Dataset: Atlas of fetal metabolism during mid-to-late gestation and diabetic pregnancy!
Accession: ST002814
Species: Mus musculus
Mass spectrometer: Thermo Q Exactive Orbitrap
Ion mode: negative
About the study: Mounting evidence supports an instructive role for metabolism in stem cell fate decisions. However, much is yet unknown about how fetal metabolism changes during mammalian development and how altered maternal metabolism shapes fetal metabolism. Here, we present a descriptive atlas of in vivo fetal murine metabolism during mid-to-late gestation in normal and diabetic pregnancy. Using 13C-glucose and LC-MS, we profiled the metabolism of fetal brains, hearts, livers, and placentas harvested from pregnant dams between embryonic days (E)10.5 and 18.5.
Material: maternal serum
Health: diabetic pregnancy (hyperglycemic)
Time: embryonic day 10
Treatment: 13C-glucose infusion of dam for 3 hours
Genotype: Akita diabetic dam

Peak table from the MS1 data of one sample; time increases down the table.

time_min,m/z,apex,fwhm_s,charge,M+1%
20.43,394.8575,1.4e4,302,-,-
20.55,94.9688,1.6e4,39,-,-
20.55,373.8748,9.7e3,250,-,-
20.61,194.9631,1.9e4,272,-,-
20.66,222.9142,5.0e4,289,-,-
20.66,173.9686,1.7e4,271,-,-
20.66,212.9615,1.2e4,211,-,-
20.66,174.9646,9.6e3,128,-,-
20.72,136.9479,2.2e4,253,-,-
20.72,315.8840,1.8e4,291,-,-
20.72,95.0028,1.3e4,168,-,-
20.72,258.8806,9.6e3,124,-,-
20.78,374.8719,9.6e3,229,-,-
20.84,232.9483,2.5e4,247,-,-
20.84,195.9045,9.1e3,32,-,-
20.90,96.9585,1.3e4,311,-,-
20.90,447.9944,9.3e3,261,-,-
20.95,182.9381,4.0e4,39,-,-
20.95,161.9823,9.4e3,211,-,-
21.02,251.9461,3.3e4,268,-,-
21.07,328.9236,2.1e5,287,1,16
21.07,182.8972,7.4e4,74,-,-
21.07,183.0303,4.9e4,21,-,-
21.07,178.9741,2.7e4,297,-,-
21.07,160.9632,2.7e4,290,-,-
21.07,184.8930,2.3e4,74,-,-
21.07,294.9227,9.9e3,224,-,-
21.13,250.9466,3.0e5,278,-,-
21.13,182.9554,7.6e4,134,-,-
21.13,176.9405,3.5e4,286,-,-
21.13,182.9515,2.1e4,71,-,-
21.13,270.0672,1.0e4,118,-,-
21.19,332.8948,4.1e4,301,-,-
21.19,224.9465,1.8e4,300,-,-
21.19,117.0391,1.7e4,314,-,-
21.19,288.0692,1.5e4,211,-,-
21.19,264.9268,9.5e3,271,-,-
21.25,182.9467,1.6e4,70,-,-
21.25,354.9024,1.1e4,273,-,-
21.25,273.9163,9.3e3,124,-,-
